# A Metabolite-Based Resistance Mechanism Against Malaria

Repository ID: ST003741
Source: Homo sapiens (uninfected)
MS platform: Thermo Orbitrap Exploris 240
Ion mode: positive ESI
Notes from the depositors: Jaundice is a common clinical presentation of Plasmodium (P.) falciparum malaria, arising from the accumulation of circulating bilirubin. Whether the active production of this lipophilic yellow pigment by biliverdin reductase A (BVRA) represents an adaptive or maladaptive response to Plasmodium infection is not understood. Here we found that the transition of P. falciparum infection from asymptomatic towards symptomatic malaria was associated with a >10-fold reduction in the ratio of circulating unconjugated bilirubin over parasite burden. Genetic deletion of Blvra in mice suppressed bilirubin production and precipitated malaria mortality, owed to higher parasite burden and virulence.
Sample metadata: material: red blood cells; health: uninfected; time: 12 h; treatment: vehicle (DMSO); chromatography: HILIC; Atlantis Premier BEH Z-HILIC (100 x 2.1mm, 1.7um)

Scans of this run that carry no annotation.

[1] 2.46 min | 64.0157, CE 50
intense [above 20% of base peak]: 41.9261 44.1963 61.8731.

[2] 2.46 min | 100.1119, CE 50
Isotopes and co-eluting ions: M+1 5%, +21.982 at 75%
intense [above 20% of base peak]: 55.0543 100.1121.

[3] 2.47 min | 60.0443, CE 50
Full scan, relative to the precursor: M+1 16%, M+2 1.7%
intense [above 20% of base peak]: 43.0178 60.0443. faint [below 5%]: 42.0337.

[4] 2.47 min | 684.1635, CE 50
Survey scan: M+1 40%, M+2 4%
intense [above 20% of base peak]: 77.6817 77.7226 119.5932 154.2984 329.3850 521.1392.

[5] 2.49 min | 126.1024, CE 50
intense [above 20% of base peak]: 54.0236 60.9876 62.9562 66.0413 67.0520 69.9836 73.0822 74.9763 77.9914 79.0301 96.0450 96.0633 105.0768 118.9685.

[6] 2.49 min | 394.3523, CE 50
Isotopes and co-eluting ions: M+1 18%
intense [above 20% of base peak]: 54.6128 54.6165 59.4430 76.3848 103.9646 107.0770 306.6211.

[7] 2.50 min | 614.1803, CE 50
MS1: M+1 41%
intense [above 20% of base peak]: 495.1459 496.1542 555.1678 614.1807. moderate [5-20%]: 481.1319. faint [below 5%]: 89.0599 263.1137 327.2860 466.1073.

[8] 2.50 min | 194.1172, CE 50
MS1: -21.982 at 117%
intense [above 20% of base peak]: 56.9721 58.0652 118.0137 126.8747 135.0442 194.1180.

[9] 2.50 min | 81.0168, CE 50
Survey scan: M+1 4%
intense [above 20% of base peak]: 65.9936 81.0170. moderate [5-20%]: 63.0065.

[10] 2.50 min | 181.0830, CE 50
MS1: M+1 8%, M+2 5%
intense [above 20% of base peak]: 55.6928 60.9730 87.2401 156.7479.

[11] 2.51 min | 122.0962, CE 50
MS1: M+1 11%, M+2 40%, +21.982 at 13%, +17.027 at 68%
intense [above 20% of base peak]: 122.0963. moderate [5-20%]: 53.3604 61.0134 74.6047 94.6782 112.2067.

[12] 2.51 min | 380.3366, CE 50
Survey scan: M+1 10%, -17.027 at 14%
intense [above 20% of base peak]: 54.0405 178.5892 193.4203.

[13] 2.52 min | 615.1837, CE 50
intense [above 20% of base peak]: 496.1513 497.1537 556.1722 615.1851. moderate [5-20%]: 135.9147 325.9115 364.1987 495.1436.

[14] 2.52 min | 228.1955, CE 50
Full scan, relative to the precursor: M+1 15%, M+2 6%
intense [above 20% of base peak]: 95.0854.

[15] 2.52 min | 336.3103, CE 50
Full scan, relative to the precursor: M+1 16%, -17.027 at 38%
intense [above 20% of base peak]: 117.2312 130.7257 288.7360.

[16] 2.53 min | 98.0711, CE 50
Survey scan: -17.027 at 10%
intense [above 20% of base peak]: 98.0716. moderate [5-20%]: 69.4972 91.3216 94.5063.

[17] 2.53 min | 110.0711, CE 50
intense [above 20% of base peak]: 68.8934 110.0708.

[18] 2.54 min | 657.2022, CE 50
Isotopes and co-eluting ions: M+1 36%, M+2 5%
intense [above 20% of base peak]: 73.4273 81.1532 88.2008 150.7777 151.3862 251.1204 424.5133 424.8800.

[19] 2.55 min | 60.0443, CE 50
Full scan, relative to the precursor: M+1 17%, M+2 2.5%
intense [above 20% of base peak]: 43.0178 60.0443. faint [below 5%]: 42.0337.

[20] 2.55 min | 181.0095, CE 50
intense [above 20% of base peak]: 45.0447 85.5582 106.9810 151.3408.

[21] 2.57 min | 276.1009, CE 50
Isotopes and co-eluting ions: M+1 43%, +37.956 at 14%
intense [above 20% of base peak]: 60.0804 67.8862 100.7704 102.5480 164.7688 244.0757.

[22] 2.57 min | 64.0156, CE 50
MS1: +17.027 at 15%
intense [above 20% of base peak]: 57.8515.

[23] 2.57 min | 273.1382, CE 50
intense [above 20% of base peak]: 137.0459. moderate [5-20%]: 72.0761 160.0850 166.1394 167.0739 180.0817 182.8456 273.1395.

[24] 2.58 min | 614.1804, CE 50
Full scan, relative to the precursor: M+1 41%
intense [above 20% of base peak]: 495.1463 496.1547 555.1661 614.1797. moderate [5-20%]: 480.1244 481.1271.

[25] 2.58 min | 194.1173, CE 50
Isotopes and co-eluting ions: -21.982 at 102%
intense [above 20% of base peak]: 49.9831 107.0493 135.0442 194.1176.

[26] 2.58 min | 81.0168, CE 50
intense [above 20% of base peak]: 65.9934 81.0171. moderate [5-20%]: 42.9488 70.8747 75.2150.

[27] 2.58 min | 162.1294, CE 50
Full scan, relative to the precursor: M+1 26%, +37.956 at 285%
intense [above 20% of base peak]: 45.7638 47.8305 49.4782 55.1595 72.0806 100.1118 160.5825 162.1296.

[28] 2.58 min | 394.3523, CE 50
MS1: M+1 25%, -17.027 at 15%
intense [above 20% of base peak]: 79.7299 113.6254 139.9810 240.2915.

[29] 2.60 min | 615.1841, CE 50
intense [above 20% of base peak]: 496.1528 497.1529 556.1721 615.1791. moderate [5-20%]: 84.9673 93.9637 199.1484 376.1541.

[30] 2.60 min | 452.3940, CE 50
intense [above 20% of base peak]: 50.2592 77.7901 89.0596 249.7497 399.2163.

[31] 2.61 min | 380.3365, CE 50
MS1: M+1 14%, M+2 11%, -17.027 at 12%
intense [above 20% of base peak]: 52.3267 64.9723 69.9794 74.4397 79.3964 106.1506.

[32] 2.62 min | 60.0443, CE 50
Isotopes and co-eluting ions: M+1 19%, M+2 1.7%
intense [above 20% of base peak]: 43.0178 60.0443. faint [below 5%]: 42.0338.

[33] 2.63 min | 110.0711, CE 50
intense [above 20% of base peak]: 42.0339 110.0715.

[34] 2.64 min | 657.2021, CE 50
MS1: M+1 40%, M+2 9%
intense [above 20% of base peak]: 69.1979 79.6117 103.2443 310.7025 452.9784.

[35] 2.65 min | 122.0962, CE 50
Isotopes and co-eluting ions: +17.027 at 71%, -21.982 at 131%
intense [above 20% of base peak]: 122.0964. moderate [5-20%]: 49.4271 54.1378 57.0933 61.7839 63.3715 67.4838 71.2308 85.2778 102.1119 105.2205 118.4083.

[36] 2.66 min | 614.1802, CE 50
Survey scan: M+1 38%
intense [above 20% of base peak]: 495.1486 496.1550 555.1682 614.1812. moderate [5-20%]: 480.1191 481.1296 493.1250 494.1384 509.0521.

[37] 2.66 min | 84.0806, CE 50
intense [above 20% of base peak]: 42.0338. moderate [5-20%]: 84.0804.

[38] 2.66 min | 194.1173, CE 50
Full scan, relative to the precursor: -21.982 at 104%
intense [above 20% of base peak]: 58.0653 135.0441 194.1169. moderate [5-20%]: 67.1700 70.3280 112.3753.

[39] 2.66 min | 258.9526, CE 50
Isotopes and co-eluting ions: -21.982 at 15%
intense [above 20% of base peak]: 56.1866 74.2464 105.8295 111.5502 167.0735 174.4083 212.3222 221.0170.

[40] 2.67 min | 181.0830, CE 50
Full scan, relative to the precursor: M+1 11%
intense [above 20% of base peak]: 45.0448 69.1746 80.1579 94.7079 98.2273 161.5150 177.8036.

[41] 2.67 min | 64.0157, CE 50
intense [above 20% of base peak]: 41.6068 56.2382.

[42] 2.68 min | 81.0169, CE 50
intense [above 20% of base peak]: 65.9936 81.0170. moderate [5-20%]: 41.3611 48.0545 63.2472 73.1716 76.2041.

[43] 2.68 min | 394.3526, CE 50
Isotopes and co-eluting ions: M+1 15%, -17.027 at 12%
intense [above 20% of base peak]: 89.0598 89.4986 368.4591 390.8231.

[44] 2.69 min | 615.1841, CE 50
intense [above 20% of base peak]: 496.1538 497.1572 556.1733 557.1564 615.1841. moderate [5-20%]: 159.9619.

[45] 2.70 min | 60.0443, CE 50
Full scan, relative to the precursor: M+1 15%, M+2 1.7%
intense [above 20% of base peak]: 43.0178 60.0444. faint [below 5%]: 42.0338.

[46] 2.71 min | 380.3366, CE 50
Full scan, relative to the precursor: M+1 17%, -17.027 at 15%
intense [above 20% of base peak]: 52.4979 81.3890 114.5455 120.0194 204.1301 245.5874.

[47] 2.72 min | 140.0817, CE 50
intense [above 20% of base peak]: 58.3211 140.0819.

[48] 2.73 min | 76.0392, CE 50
intense [above 20% of base peak]: 46.1592 76.0393.

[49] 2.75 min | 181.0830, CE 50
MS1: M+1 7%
intense [above 20% of base peak]: 45.0448 50.6316 52.0943 130.3420.

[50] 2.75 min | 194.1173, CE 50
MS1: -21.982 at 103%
intense [above 20% of base peak]: 55.0183 87.9474 135.0441 194.1180.

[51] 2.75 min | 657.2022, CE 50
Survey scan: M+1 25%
intense [above 20% of base peak]: 125.2186 228.4248 276.2916 356.6357 411.2051 552.0425.

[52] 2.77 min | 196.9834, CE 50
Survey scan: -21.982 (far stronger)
intense [above 20% of base peak]: 48.5256 68.2785 88.4867 96.0546 171.1639.

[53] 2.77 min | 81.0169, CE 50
intense [above 20% of base peak]: 40.0182 54.0339 65.9937 81.0169. moderate [5-20%]: 65.0365.

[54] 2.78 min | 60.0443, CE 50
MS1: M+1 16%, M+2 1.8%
intense [above 20% of base peak]: 43.0178 60.0443. faint [below 5%]: 42.0337.

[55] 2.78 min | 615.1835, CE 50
intense [above 20% of base peak]: 496.1531 497.1548 556.1696 615.1838. moderate [5-20%]: 372.1364.

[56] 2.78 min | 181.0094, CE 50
intense [above 20% of base peak]: 44.5365 45.0447 50.7954 52.7004 60.1766 69.6801 84.2521 93.9691.

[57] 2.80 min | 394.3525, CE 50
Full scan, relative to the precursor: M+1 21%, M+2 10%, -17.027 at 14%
intense [above 20% of base peak]: 55.8084 56.4691 71.9622 78.1670 82.0728 84.3336 97.8137 125.7551 152.2030 195.4353 211.7294 257.3277 394.3492.

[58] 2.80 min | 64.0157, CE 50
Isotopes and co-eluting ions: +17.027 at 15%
intense [above 20% of base peak]: 52.5336 60.7375.

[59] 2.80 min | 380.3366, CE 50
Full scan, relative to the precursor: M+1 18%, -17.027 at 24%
intense [above 20% of base peak]: 81.7081 92.8095 125.2912 141.3022 196.6199 234.1402.

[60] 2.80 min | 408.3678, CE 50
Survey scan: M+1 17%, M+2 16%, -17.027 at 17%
intense [above 20% of base peak]: 56.2398 62.3247 178.0408 247.0666.

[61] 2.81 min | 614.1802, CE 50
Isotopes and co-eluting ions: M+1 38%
intense [above 20% of base peak]: 495.1466 496.1541 555.1678 614.1802. moderate [5-20%]: 480.1294 481.1339. faint [below 5%]: 69.0460 141.9181.

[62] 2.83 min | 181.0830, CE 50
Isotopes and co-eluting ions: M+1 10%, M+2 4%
intense [above 20% of base peak]: 54.5616 65.2530 72.4046 83.4820 89.5918 91.3823.

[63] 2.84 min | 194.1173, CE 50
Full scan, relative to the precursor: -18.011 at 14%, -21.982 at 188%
intense [above 20% of base peak]: 107.0498 135.0443 140.9074 194.1171.

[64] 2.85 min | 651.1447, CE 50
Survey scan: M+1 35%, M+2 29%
intense [above 20% of base peak]: 481.1092 483.1272 497.1415 498.1474 541.1321 557.1660 615.1719. moderate [5-20%]: 89.0313 129.0921 257.0795 482.1160 530.2798 542.1422 616.1761.

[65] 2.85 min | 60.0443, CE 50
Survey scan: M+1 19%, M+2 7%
intense [above 20% of base peak]: 43.0178 60.0444. faint [below 5%]: 42.0338.

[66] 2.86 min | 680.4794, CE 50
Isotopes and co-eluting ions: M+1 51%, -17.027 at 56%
intense [above 20% of base peak]: 196.8358 205.8460 209.9261.

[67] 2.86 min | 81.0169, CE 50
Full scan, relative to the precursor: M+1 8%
intense [above 20% of base peak]: 40.0182 54.0338 81.0170. moderate [5-20%]: 65.9938.

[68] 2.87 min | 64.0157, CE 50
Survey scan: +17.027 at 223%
intense [above 20% of base peak]: 41.6059 43.1054 44.4262 44.8722.

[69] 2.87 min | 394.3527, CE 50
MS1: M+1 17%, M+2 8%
intense [above 20% of base peak]: 84.7724 94.7822 94.8856 209.5887.

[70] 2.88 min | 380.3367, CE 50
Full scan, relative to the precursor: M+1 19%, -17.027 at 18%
intense [above 20% of base peak]: 127.1565 144.8743 263.0108 287.2575.

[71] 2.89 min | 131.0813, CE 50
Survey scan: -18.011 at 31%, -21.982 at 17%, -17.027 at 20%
intense [above 20% of base peak]: 118.5385.

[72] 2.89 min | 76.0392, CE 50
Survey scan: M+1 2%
intense [above 20% of base peak]: 60.3165 76.0394.

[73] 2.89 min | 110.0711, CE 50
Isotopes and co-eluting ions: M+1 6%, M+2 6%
intense [above 20% of base peak]: 42.0339 110.0709. moderate [5-20%]: 43.0090 47.9725 48.0414 64.8983 69.9186 77.9516 103.9103.

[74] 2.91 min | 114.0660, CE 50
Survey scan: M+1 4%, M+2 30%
intense [above 20% of base peak]: 44.0494 114.0664.

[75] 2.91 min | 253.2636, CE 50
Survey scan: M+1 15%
intense [above 20% of base peak]: 55.4095 146.4846 149.3073 241.3856 247.1825 253.2641.

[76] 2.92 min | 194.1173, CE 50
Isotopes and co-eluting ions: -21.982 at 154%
intense [above 20% of base peak]: 58.0652 85.8723 107.0485 135.0442 194.1174.

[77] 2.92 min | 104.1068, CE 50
intense [above 20% of base peak]: 58.0651 59.0109 68.0037 104.1069.

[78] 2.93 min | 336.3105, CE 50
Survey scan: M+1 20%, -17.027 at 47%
intense [above 20% of base peak]: 52.5645 53.0232 61.5803 130.4250 186.3869 262.5216.

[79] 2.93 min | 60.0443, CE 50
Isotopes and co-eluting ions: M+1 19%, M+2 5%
intense [above 20% of base peak]: 43.0178 60.0443. faint [below 5%]: 42.0338.

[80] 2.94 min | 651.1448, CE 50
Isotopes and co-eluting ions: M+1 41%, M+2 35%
intense [above 20% of base peak]: 71.0499 482.1208 483.1268 497.1436 498.1505 541.1257 556.1524 557.1639 615.1707 651.1442.

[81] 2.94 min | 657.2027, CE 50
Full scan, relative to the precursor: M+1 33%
intense [above 20% of base peak]: 82.8938 95.0156 187.2320 244.1918 316.1544.

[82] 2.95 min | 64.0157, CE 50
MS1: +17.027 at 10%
intense [above 20% of base peak]: 40.3343 40.5796 40.7729 40.8938 41.9659 42.4057 46.5313 47.8408 49.3568 53.9134 55.3142 56.1503 57.8515 60.3162.

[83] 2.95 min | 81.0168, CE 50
intense [above 20% of base peak]: 81.0169. moderate [5-20%]: 61.9636 65.9937.

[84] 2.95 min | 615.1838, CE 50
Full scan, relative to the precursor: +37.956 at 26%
intense [above 20% of base peak]: 496.1528 497.1539 556.1724 615.1851.

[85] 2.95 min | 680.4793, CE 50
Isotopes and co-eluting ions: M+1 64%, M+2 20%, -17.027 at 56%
intense [above 20% of base peak]: 110.9477 147.5564 328.2960 457.1703.

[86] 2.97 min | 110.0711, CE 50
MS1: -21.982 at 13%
intense [above 20% of base peak]: 110.0717. moderate [5-20%]: 47.6181 69.9551.

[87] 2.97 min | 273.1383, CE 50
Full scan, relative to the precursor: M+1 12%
intense [above 20% of base peak]: 167.0719 180.0810 211.8523 273.1364.

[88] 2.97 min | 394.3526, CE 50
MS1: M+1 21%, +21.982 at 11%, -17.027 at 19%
intense [above 20% of base peak]: 71.0966 89.0596 95.0721 115.9619 273.7232 295.1406 323.2549 353.4070 394.3474.

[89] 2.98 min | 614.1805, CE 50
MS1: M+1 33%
intense [above 20% of base peak]: 495.1478 496.1534 555.1679 614.1821. moderate [5-20%]: 70.0515 317.0855 480.1212 481.1316.

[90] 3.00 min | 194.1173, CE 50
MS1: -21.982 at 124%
intense [above 20% of base peak]: 76.1867 94.2121 135.0445 150.9898 189.7260 194.1179.

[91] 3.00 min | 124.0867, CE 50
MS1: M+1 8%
intense [above 20% of base peak]: 61.0049 124.0868.
